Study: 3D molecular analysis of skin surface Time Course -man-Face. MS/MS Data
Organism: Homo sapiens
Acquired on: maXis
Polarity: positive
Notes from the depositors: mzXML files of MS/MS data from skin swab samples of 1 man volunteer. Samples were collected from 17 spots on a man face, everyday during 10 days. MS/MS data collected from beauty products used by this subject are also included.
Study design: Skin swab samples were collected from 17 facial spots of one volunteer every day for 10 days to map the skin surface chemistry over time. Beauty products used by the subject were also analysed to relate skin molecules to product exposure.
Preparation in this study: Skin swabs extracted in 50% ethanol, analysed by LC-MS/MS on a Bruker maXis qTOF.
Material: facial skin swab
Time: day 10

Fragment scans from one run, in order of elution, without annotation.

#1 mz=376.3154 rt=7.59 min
376.317 100
335.295 22
358.188 22
269.244 20
364.210 20
346.154 19
121.038 17
337.145 17
308.886 15
372.829 15
339.283 13
334.174 13
226.813 11
157.030 10

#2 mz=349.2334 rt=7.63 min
347.253 100
349.234 73
151.099 11
172.208 11
312.261 10
177.169 9
227.096 9
235.168 9
347.346 9
200.188 8
329.222 8
272.786 7
184.899 7
277.218 7

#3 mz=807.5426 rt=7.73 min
807.544 100
804.504 82
551.314 48
803.501 45
313.242 40
715.503 37
313.208 34
481.322 34
307.140 30
309.264 30
535.455 30
671.382 30
416.837 29
805.064 27

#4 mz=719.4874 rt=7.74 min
719.488 100
716.959 22
716.463 14
717.456 9
463.225 7
609.592 5
395.080 5
603.421 4
685.390 4
409.382 4
359.217 4
717.942 4
538.351 4
231.199 4

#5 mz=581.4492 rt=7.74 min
313.214 100
579.438 35
449.189 22
278.987 21
346.251 19
315.232 18
512.138 18
329.211 18
557.653 18
326.210 17
579.506 17
93.075 17
148.015 17
102.933 16

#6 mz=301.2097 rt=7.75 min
301.212 100
209.234 30
251.165 27
91.058 24
184.899 24
111.072 23
258.247 22
225.885 19
240.234 19
109.097 17
276.258 17
257.261 15
286.123 15
262.871 14

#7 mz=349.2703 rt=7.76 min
349.270 100
347.256 69
111.085 10
166.006 9
260.903 9
347.184 9
127.110 8
188.087 8
301.114 8
316.158 8
209.145 8
240.178 8
301.207 7
333.290 7

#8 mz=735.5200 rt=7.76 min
735.519 100
645.053 21
672.435 16
634.881 14
659.400 13
701.394 12
222.188 12
596.863 12
669.419 12
181.119 11
732.101 11
362.306 11
251.180 11
721.706 11

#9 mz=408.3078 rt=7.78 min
250.180 100
221.175 56
406.289 39
266.172 37
251.184 35
122.057 28
222.179 25
178.123 24
214.125 24
405.396 24
136.074 23
180.100 22
390.351 22
137.081 22

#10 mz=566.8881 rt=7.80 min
184.964 100
556.328 88
301.219 80
430.909 77
565.373 75
101.046 73
283.266 73
311.192 66
195.140 64
308.264 62
362.935 62
213.214 61
297.279 59
287.198 58

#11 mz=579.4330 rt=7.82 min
579.431 100
301.212 53
302.209 8
325.209 8
243.726 7
362.950 7
569.227 7
233.046 6
309.229 6
297.942 6
303.214 6
535.266 6
466.823 6
372.234 6

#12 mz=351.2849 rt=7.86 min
351.287 100
349.270 28
331.306 9
313.309 8
288.177 7
108.887 7
200.994 6
311.269 6
274.178 6
166.083 5
306.265 5
132.131 5
333.272 5
334.275 4

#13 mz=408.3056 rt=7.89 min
406.329 100
221.176 93
250.181 53
406.371 40
136.074 34
335.233 33
360.353 30
237.046 29
253.156 27
263.113 25
339.217 24
361.359 24
369.241 24
325.229 23

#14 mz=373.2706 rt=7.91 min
373.269 100
329.243 19
283.976 16
306.146 15
286.025 15
315.214 15
302.220 13
323.018 12
353.293 10
371.244 10
263.129 10
304.262 10
330.997 9
371.175 9

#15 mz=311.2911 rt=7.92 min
247.242 100
265.251 94
309.134 71
91.056 42
181.175 39
209.231 37
106.949 35
152.030 30
285.057 29
247.144 26
267.229 26
248.265 25
309.176 18
108.051 14

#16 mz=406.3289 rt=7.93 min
406.328 100
360.320 30
361.330 8
403.751 6
236.161 5
298.694 5
206.156 5
310.178 5
339.215 4
275.180 4
289.086 4
387.356 4
209.986 4
336.199 4

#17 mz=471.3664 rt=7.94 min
471.360 100
406.330 36
447.672 34
186.880 31
233.158 27
469.337 26
326.246 23
469.199 22
469.293 16
245.064 14
467.846 5

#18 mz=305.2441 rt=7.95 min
305.245 100
217.203 14
270.751 14
154.937 12
195.137 12
76.970 11
141.886 11
279.975 11
285.295 11
303.214 9
273.710 9
128.909 6
188.967 6
272.700 3

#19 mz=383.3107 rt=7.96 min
383.312 100
338.343 42
381.291 30
339.347 28
108.997 19
153.999 18
365.324 18
316.194 18
169.041 18
172.113 18
340.189 16
154.992 16
332.785 16
229.055 15

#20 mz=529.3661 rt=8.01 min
529.372 100
463.200 62
165.087 37
527.380 30
490.809 28
526.337 25
451.348 23
464.199 23
260.232 22
487.279 22
485.383 21
527.329 21
475.324 20
508.510 20

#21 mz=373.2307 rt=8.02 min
373.233 100
327.228 6
371.255 6
240.157 4
341.788 4
353.847 4
239.802 3
200.143 3
367.335 3
371.283 3
158.961 3
309.274 3
156.905 3
315.214 3

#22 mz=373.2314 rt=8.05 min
373.233 100
371.269 27
297.015 24
315.220 19
121.037 18
190.885 18
296.288 17
355.332 16
277.209 16
354.278 15
155.086 14
274.250 14
327.221 14
261.128 13

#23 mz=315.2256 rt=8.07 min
315.228 100
236.253 22
136.063 17
249.135 16
272.268 14
313.197 12
277.215 11
213.078 10
264.843 2

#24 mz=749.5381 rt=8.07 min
749.535 100
657.073 17
706.084 17
745.849 16
714.917 16
747.541 15
541.575 13
456.360 13
709.409 12
688.228 12
747.986 12
391.327 10
567.330 10
186.897 10

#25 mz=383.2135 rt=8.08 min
315.225 100
381.301 67
316.235 41
311.712 34
317.168 26
109.101 24
336.320 23
273.180 22
128.950 21
320.220 19
268.259 18
380.726 16
321.283 15
383.208 14

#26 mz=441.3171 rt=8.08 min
441.318 100
226.955 29
263.210 29
373.226 29
439.319 25
346.240 24
269.234 23
439.161 23
424.421 21
327.117 21
318.858 18
281.857 17
436.495 10
310.361 3

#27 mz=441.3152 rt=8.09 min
441.319 100
330.708 27
247.260 19
234.183 18
328.234 18
423.352 18
439.311 18
439.449 14
327.210 14
358.200 12
213.907 7
111.110 6

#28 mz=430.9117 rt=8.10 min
226.951 100
395.088 22
411.358 21
227.963 20
429.324 16
365.294 15
297.293 13
273.167 12
353.241 12
428.404 9
428.664 9
225.832 7
293.697 6
317.381 6

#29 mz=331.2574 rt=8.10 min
331.258 100
246.272 30
318.680 29
234.183 26
247.244 26
329.251 26
252.207 6

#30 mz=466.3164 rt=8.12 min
466.318 100
353.245 20
323.316 16
400.251 16
277.144 13
441.332 12
355.271 11
116.989 11
214.151 11
399.293 10
328.215 9
367.282 9
327.390 9
354.241 9

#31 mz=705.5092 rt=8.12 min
705.517 100
327.228 25
602.679 19
702.086 18
353.249 17
683.729 16
679.728 16
445.338 16
375.286 15
645.881 15
524.372 14
190.118 14
352.766 14
658.328 14

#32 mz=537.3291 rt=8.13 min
537.334 100
398.859 73
399.247 67
400.247 66
327.217 58
504.309 52
302.227 48
467.223 48
535.344 45
535.296 44
263.146 43
253.264 41
534.838 41
535.280 36

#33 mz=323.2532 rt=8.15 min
323.255 100
275.210 22
229.212 21
188.981 18
321.161 18
234.912 16
265.174 15
321.247 13
172.837 13
321.200 12
321.307 8
321.347 8

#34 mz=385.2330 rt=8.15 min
385.234 100
335.211 63
315.225 58
309.009 44
317.232 36
287.138 35
338.202 32
330.321 31
319.195 31
383.219 30
327.232 29
193.199 28
367.345 28
233.751 23

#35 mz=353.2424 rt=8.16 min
353.242 100
331.304 28
313.283 25
315.217 18
287.239 17
350.307 16
314.298 16
240.904 15
293.182 15
351.183 15
351.275 14
131.092 14
332.291 13
216.930 12

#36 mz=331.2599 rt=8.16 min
331.261 100
329.258 41
266.254 34
247.234 31
265.183 28

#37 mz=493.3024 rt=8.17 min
493.298 100
288.924 51
318.264 40
313.210 39
379.267 36
210.119 34
381.297 33
477.439 31
491.333 27
480.253 20
486.857 18
184.169 16

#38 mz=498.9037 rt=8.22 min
495.841 100
226.949 72
362.925 53
495.334 37
430.916 34
497.321 34
496.330 33
227.951 28
363.937 28
457.117 28
497.356 28
158.964 26
381.266 22
495.038 20

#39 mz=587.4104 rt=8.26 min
587.416 100
568.358 23
507.415 22
585.679 22
228.953 21
439.344 21
255.225 20
271.154 20
382.304 20
585.347 20
568.010 18
448.266 18
584.443 18
584.577 18

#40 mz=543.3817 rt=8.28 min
543.386 100
478.210 22
492.809 20
200.955 18
464.422 18
524.327 18
429.257 17
477.219 17
505.271 15
539.391 12
408.267 12
451.551 12
516.246 11
540.390 11

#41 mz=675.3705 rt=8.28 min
675.366 100
226.949 21
135.009 19
263.879 19
672.606 18
139.074 18
423.331 18
673.388 18
610.543 18
629.033 18
610.891 16
671.499 16
641.438 16
673.066 16

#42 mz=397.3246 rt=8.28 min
397.321 100
361.239 32
395.167 22
301.159 21
265.200 20
277.039 20
354.301 14
301.135 14
395.262 13
317.285 13
128.954 11
392.395 9
329.695 5

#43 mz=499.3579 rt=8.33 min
499.357 100
226.952 68
362.919 60
496.844 55
496.342 41
430.913 36
495.841 32
497.344 29
138.982 24
161.134 22
158.971 20
320.844 20
425.664 20
334.228 19

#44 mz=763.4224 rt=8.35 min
763.426 100
643.469 47
142.940 40
395.215 40
216.921 39
414.402 37
730.475 37
662.522 36
133.997 35
556.877 34
629.516 34
730.943 34
271.974 33
226.961 32

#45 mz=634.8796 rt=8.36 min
430.910 100
226.955 62
498.889 50
362.927 44
361.276 39
424.257 36
569.327 33
364.923 33
405.268 31
119.053 30
158.964 30
509.255 30
563.378 30
294.940 28

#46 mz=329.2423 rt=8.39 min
329.242 100
263.123 7
227.236 7
268.272 7
189.167 7
168.118 6
239.239 6
286.292 5
268.082 5
289.209 5
327.210 5
289.144 5
285.282 4
170.026 4

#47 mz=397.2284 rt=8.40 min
329.240 100
397.234 73
330.243 73
395.287 46
216.198 41
319.306 39
395.317 38
358.173 38
236.807 32
369.360 32
350.355 32
395.238 28
294.988 27
159.014 26

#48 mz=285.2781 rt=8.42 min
285.279 100
283.276 18
277.030 16
215.204 14
86.097 13
229.221 13
159.080 12
205.181 12
187.172 12
115.072 11
195.171 11
125.136 11
256.014 11
247.175 7

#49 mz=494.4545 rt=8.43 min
494.461 100
266.253 75
351.098 73
285.111 63
329.237 62
226.953 61
256.225 58
491.361 54
270.240 49
492.389 46
327.221 45
455.124 45
423.336 39
250.185 37

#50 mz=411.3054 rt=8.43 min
411.307 100
196.020 46
178.166 40
396.332 28
409.294 24
409.012 22
409.378 22
367.378 21
409.326 21
409.487 20
189.009 19
159.115 18
350.341 17
175.997 4

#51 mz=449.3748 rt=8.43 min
449.374 100
217.817 47
379.309 38
351.247 35
409.326 35
319.125 34
224.917 33
347.289 32
311.923 30
340.355 27
379.275 27
429.414 26
447.260 26
447.305 25

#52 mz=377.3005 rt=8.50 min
377.300 100
106.954 35
317.742 32
264.937 27
375.173 26
293.244 25
356.198 25
145.938 23
121.043 22
192.828 22
375.225 20
226.960 20
375.320 19
325.894 16

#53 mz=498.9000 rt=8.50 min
226.949 100
497.347 32
187.149 24
479.943 23
430.912 22
117.090 21
362.924 21
257.203 20
311.132 19
363.906 19
484.721 19
347.173 18
431.933 17
294.926 16

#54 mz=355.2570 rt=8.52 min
355.261 100
226.954 33
111.059 26
99.061 25
137.133 24
153.121 24
353.297 24
293.260 18
296.288 18
331.309 18
346.428 18
332.324 16
185.197 13
281.289 13

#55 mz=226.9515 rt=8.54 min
158.964 100
211.176 38
225.117 37
187.117 34
145.954 22
171.039 11

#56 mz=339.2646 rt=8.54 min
339.268 100
337.104 25
152.108 20
109.105 19
282.281 18
321.318 18
249.235 17
301.131 15
337.200 10
337.259 7

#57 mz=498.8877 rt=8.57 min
226.952 100
496.311 21
362.930 20
355.226 14
314.942 12
227.960 12
497.355 12
434.883 11
496.354 11
364.925 11
246.934 11
250.157 9
158.816 9
363.918 9

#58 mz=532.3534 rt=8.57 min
529.434 100
529.391 88
532.360 85
513.612 72
410.393 53
313.172 52
530.392 51
209.188 45
529.356 40
529.484 38
497.827 35
430.904 34
516.883 30
465.220 27

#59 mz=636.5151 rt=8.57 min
362.927 100
430.914 88
636.515 58
226.949 46
498.911 37
493.330 36
282.288 34
603.901 34
565.359 33
634.535 32
165.934 31
258.850 30
310.992 30
431.925 30

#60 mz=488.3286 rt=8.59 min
488.329 100
166.081 17
418.386 16
485.356 16
246.125 15
174.942 14
367.900 14
287.208 13
450.274 13
226.948 12
406.270 12
485.282 12
422.320 9
